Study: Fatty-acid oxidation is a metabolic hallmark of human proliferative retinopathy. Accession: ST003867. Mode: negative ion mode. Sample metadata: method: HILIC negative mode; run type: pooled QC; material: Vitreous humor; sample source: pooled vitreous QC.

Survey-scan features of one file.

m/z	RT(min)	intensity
473.266	3.89	2.3e5
398.894	3.89	2.3e5
569.334	3.89	2.1e5
583.351	3.89	1.9e5
522.297	3.89	1.8e5
478.899	3.89	1.8e5
689.417	3.89	1.8e5
538.327	3.89	1.8e5
450.951	3.89	1.6e5
288.942	3.90	2.1e5
105.039	3.90	1.4e5
340.935	3.90	5.3e5
604.895	3.90	3.3e5
228.986	3.90	3.3e5
165.042	3.90	1.8e5
172.958	3.90	1.1e6
338.938	3.90	9.5e5
161.994	3.90	8.4e5
130.051	3.90	7.2e5
314.893	3.90	5.9e5
316.890	3.90	5.9e5
290.848	3.90	4.0e5
212.064	3.90	3.2e5
176.928	3.90	3.2e5
344.904	3.90	2.4e5
250.835	3.90	1.7e5
256.539	3.90	1.7e5
226.924	3.90	1.7e5
74.962	3.90	1.5e5
504.941	3.90	1.4e5
256.934	3.91	6.8e5
292.846	3.91	5.7e5
174.931	3.91	4.5e5
258.931	3.91	4.2e5
256.532	3.91	4.0e5
147.987	3.91	3.8e5
286.945	3.91	3.0e5
320.859	3.91	2.7e5
368.948	3.91	2.7e5
264.897	3.91	2.5e5
98.967	3.91	1.8e5
318.887	3.91	1.7e5
272.882	3.91	1.5e5
404.860	3.91	1.3e5
234.887	3.91	4.0e5
232.890	3.91	3.8e5
322.856	3.91	3.1e5
88.040	3.91	2.8e5
346.901	3.91	2.6e5
396.896	3.91	2.5e5
122.249	3.91	1.8e5
249.976	3.91	1.3e5
134.895	3.92	1.3e6
141.013	3.92	1.1e6
263.104	3.92	8.7e5
197.808	3.92	7.5e5
195.811	3.92	6.1e5
177.023	3.92	5.9e5
210.089	3.92	5.6e5
74.025	3.92	4.7e5
136.892	3.92	4.7e5
133.051	3.92	4.4e5
96.970	3.92	3.3e5
212.085	3.92	3.2e5
262.900	3.92	2.8e5
294.843	3.92	2.5e5
274.052	3.92	1.4e5
135.895	3.92	1.3e5
117.976	3.92	5.3e5
168.078	3.92	4.1e5
506.627	3.92	2.3e5
214.081	3.92	1.8e5
202.053	3.92	1.7e5
216.036	3.92	1.5e5
242.176	3.92	1.5e5
380.815	3.92	1.4e5
468.327	3.93	1.1e6
199.805	3.93	3.2e5
558.595	3.93	2.9e5
116.035	3.93	5.9e5
562.590	3.93	3.2e5
206.939	3.93	3.2e5
255.822	3.93	3.1e5
136.878	3.93	2.8e5
144.067	3.93	3.7e5
92.925	3.93	3.7e5
130.889	3.93	3.5e5
382.722	3.93	2.8e5
212.002	3.93	2.2e5
163.061	3.93	2.2e5
564.587	3.93	2.1e5
201.058	3.93	1.4e5
448.669	3.93	1.3e5
132.996	3.94	2.7e5
125.001	3.94	2.2e5
163.025	3.94	1.5e5
498.638	3.94	1.4e5
326.760	3.94	1.3e6
328.757	3.94	1.3e6
324.763	3.94	7.4e5
386.716	3.94	7.3e5
444.674	3.94	7.2e5
384.719	3.94	6.8e5
502.632	3.94	5.9e5
504.630	3.94	4.9e5
288.909	3.94	4.7e5
204.942	3.94	4.5e5
222.950	3.94	4.4e5
560.593	3.94	3.6e5
254.080	3.94	3.2e5
224.947	3.94	2.3e5
274.792	3.94	2.2e5
233.924	3.94	2.1e5
205.017	3.95	4.9e5
500.635	3.95	4.4e5
440.680	3.95	3.3e5
138.875	3.95	2.5e5
203.020	3.95	2.1e5
209.081	3.95	2.0e5
251.035	3.95	1.7e5
287.912	3.95	1.7e5
250.041	3.96	2.3e5
258.997	3.96	2.3e5
212.839	3.96	1.6e6
178.051	3.96	1.6e6
442.677	3.96	6.1e5
330.754	3.96	5.4e5
388.713	3.96	2.8e5
224.012	3.96	2.7e5
325.019	3.96	2.5e5
666.980	3.96	2.2e5
126.020	3.97	1.7e6
214.836	3.97	3.3e5
192.998	3.97	1.9e5
446.671	3.97	4.2e5
71.014	3.97	3.5e5
91.029	3.97	1.7e6
87.009	3.97	1.1e6
219.107	3.97	5.2e5
337.096	3.97	2.4e5
307.049	3.97	2.2e5
117.056	3.98	2.6e5
190.072	3.98	2.6e5
322.957	3.98	2.0e5
264.942	3.98	1.9e5
184.968	3.98	1.6e5
85.361	3.98	2.6e5
83.657	3.98	2.1e5
272.795	3.99	1.2e6
240.984	3.99	4.2e5
105.981	3.99	2.0e5
429.089	3.99	1.8e5
75.834	3.99	1.5e5
129.019	3.99	1.3e6
82.030	3.99	8.6e5
111.009	3.99	2.7e5
115.021	3.99	2.5e5
263.846	3.99	2.4e5
161.046	3.99	1.8e5
213.074	3.99	1.6e5
244.979	3.99	1.5e5
116.035	4.00	5.8e5
143.035	4.00	5.0e5
174.017	4.00	2.5e5
130.981	4.00	2.3e5
116.974	4.00	2.1e5
376.967	4.00	9.1e5
227.968	4.00	5.5e5
318.962	4.00	5.0e5
415.074	4.00	3.7e5
195.033	4.00	3.7e5
147.030	4.00	3.0e5
264.022	4.00	2.6e5
236.572	4.00	2.0e5
244.762	4.00	1.4e5
270.976	4.00	4.0e5
228.965	4.00	3.6e5
149.991	4.00	3.5e5
83.014	4.00	3.3e5
206.935	4.00	2.4e5
150.023	4.00	1.8e5
371.849	4.00	1.5e5
358.957	4.00	1.5e5
470.904	4.00	1.4e5
119.035	4.01	1.2e6
305.945	4.01	5.4e5
306.943	4.01	3.2e5
99.009	4.01	2.6e5
207.884	4.01	2.3e5
265.842	4.01	2.0e5
143.035	4.01	4.6e5
127.023	4.01	2.0e5
147.928	4.01	1.6e5
85.029	4.01	1.4e5
287.935	4.01	1.3e5
400.934	4.01	1.3e5
205.887	4.02	4.1e5
100.040	4.02	1.3e5
87.210	4.02	2.5e5
90.896	4.02	2.3e5
204.981	4.02	2.3e5
99.227	4.02	2.2e5
163.007	4.02	1.8e5
72.943	4.03	9.0e5
292.892	4.03	6.6e5
144.970	4.03	4.6e5
256.893	4.03	1.4e5
424.880	4.03	1.3e5
341.001	4.03	1.3e6
310.902	4.03	6.9e5
286.935	4.03	6.4e5
418.978	4.03	2.3e5
370.869	4.03	2.0e5
378.929	4.03	1.9e5
361.939	4.03	1.8e5
366.894	4.03	1.4e5
228.972	4.03	1.3e5
198.935	4.04	5.8e5
203.890	4.04	4.0e5
313.891	4.04	2.1e5
513.299	4.04	1.6e5
311.902	4.04	1.3e5
142.973	4.04	1.4e6
140.976	4.04	1.3e6
119.035	4.04	1.2e6
200.932	4.04	7.2e5
187.073	4.04	4.7e5
197.973	4.04	3.6e5
202.929	4.04	3.5e5
260.887	4.04	1.6e5
261.848	4.04	1.5e5
255.932	4.04	1.4e5
132.899	4.04	1.3e5
127.943	4.04	1.3e5
87.973	4.04	8.1e5
195.976	4.04	8.1e5
125.946	4.04	4.4e5
253.935	4.04	2.5e5
90.993	4.04	2.1e5
301.983	4.04	1.5e5
245.078	4.04	1.3e5
142.973	4.05	1.2e6
123.949	4.05	3.8e5
472.900	4.05	1.4e5
89.970	4.06	5.7e5
133.051	4.06	3.9e5
130.902	4.06	3.3e5
74.940	4.06	1.7e5
248.979	4.06	1.4e5
193.979	4.06	5.1e5
108.920	4.06	2.0e5
246.940	4.07	3.0e5
146.867	4.07	2.4e5
145.931	4.07	1.7e5
306.938	4.07	1.6e5
467.945	4.07	1.4e5
359.942	4.07	1.4e5
360.940	4.07	1.3e5
70.946	4.07	8.1e5
92.925	4.07	6.3e5
128.905	4.07	3.3e5
168.963	4.07	2.0e5
73.029	4.07	2.0e5
300.040	4.07	1.6e5
106.923	4.07	1.5e5
169.062	4.07	1.3e5
311.894	4.07	1.9e5
308.935	4.07	1.8e5
276.932	4.08	1.8e5
103.040	4.08	1.4e6
149.046	4.08	7.4e5
268.901	4.08	5.2e5
156.878	4.08	2.8e5
270.898	4.08	1.9e5
119.035	4.09	1.3e6
186.974	4.09	1.1e6
214.969	4.09	6.5e5
92.931	4.09	5.8e5
258.890	4.09	2.1e5
310.912	4.09	1.8e5
156.944	4.09	1.6e5
217.083	4.09	9.9e5
258.921	4.09	4.1e5
233.924	4.09	4.0e5
312.908	4.09	4.0e5
94.928	4.09	3.6e5
132.887	4.09	3.1e5
92.924	4.09	2.9e5
292.946	4.09	2.5e5
145.062	4.09	2.0e5
155.947	4.09	1.8e5
117.056	4.09	1.7e5
503.279	4.09	1.5e5
131.890	4.09	1.4e5
467.945	4.09	1.3e5
103.040	4.10	1.4e6
74.025	4.10	4.3e5
325.019	4.10	4.2e5
174.955	4.10	3.9e5
330.919	4.10	3.0e5
198.955	4.10	2.6e5
144.870	4.10	2.1e5
314.905	4.10	1.6e5
336.899	4.10	1.6e5
250.945	4.10	8.2e5
190.924	4.10	6.1e5
173.958	4.10	5.5e5
252.942	4.10	4.0e5
152.996	4.10	3.2e5
328.923	4.10	1.4e5
470.257	4.11	2.8e5
274.792	4.11	1.9e5
144.763	4.11	1.4e5
130.889	4.11	8.0e5
192.921	4.11	2.6e5
199.038	4.11	1.3e5
92.931	4.12	4.8e5
70.946	4.12	4.5e5
339.034	4.12	2.7e5
444.242	4.12	2.4e5
137.413	4.12	1.3e5
155.002	4.12	2.6e5
98.025	4.12	1.6e5
141.011	4.13	5.5e5
120.038	4.13	1.4e5
70.289	4.13	1.3e5
129.019	4.13	1.3e6
128.892	4.13	8.1e5
127.001	4.14	9.6e5
288.909	4.15	1.1e6
222.950	4.15	6.5e5
212.928	4.15	5.7e5
287.912	4.15	3.6e5
386.716	4.15	3.6e5
234.921	4.15	3.4e5
212.083	4.15	3.1e5
92.932	4.15	2.5e5
163.061	4.15	2.2e5
364.889	4.15	1.7e5
129.893	4.15	1.3e5
101.024	4.15	7.1e5
248.040	4.15	4.9e5
130.957	4.15	3.2e5
224.947	4.15	3.1e5
382.722	4.15	1.8e5
251.035	4.15	1.7e5
250.037	4.15	1.6e5
145.014	4.15	1.2e6
489.281	4.15	4.0e5
210.974	4.15	3.6e5
502.633	4.15	2.9e5
89.027	4.15	1.8e5
142.023	4.15	1.6e5
274.052	4.15	1.5e5
440.680	4.15	1.5e5
176.057	4.16	3.7e5
116.072	4.16	3.3e5
212.084	4.16	3.0e5
142.051	4.16	2.4e5
100.497	4.16	1.9e5
345.089	4.16	1.6e5
162.839	4.16	8.8e5
217.030	4.16	8.1e5
216.099	4.16	4.8e5
71.014	4.16	3.8e5
232.890	4.16	3.3e5
160.062	4.16	3.0e5
290.848	4.16	2.7e5
267.110	4.16	2.6e5
130.996	4.16	2.4e5
132.868	4.16	2.0e5
242.176	4.16	1.4e5
179.056	4.17	1.7e6
173.009	4.17	1.0e6
101.024	4.17	1.0e6
197.808	4.17	8.7e5
160.842	4.17	8.2e5
85.029	4.17	7.6e5
173.057	4.17	6.8e5
195.811	4.17	6.7e5
136.892	4.17	5.9e5
96.970	4.17	5.2e5
199.805	4.17	4.3e5
221.067	4.17	3.2e5
164.836	4.17	3.0e5
141.008	4.17	2.7e5
147.030	4.17	2.6e5
161.009	4.17	2.2e5
193.072	4.17	2.1e5
294.843	4.17	1.9e5
169.834	4.17	1.8e5
167.837	4.17	1.4e5
211.028	4.17	1.3e5
134.895	4.17	1.5e6
145.014	4.17	1.1e6
246.008	4.17	8.5e5
256.934	4.17	4.9e5
316.890	4.17	4.3e5
314.893	4.17	3.9e5
292.846	4.17	3.8e5
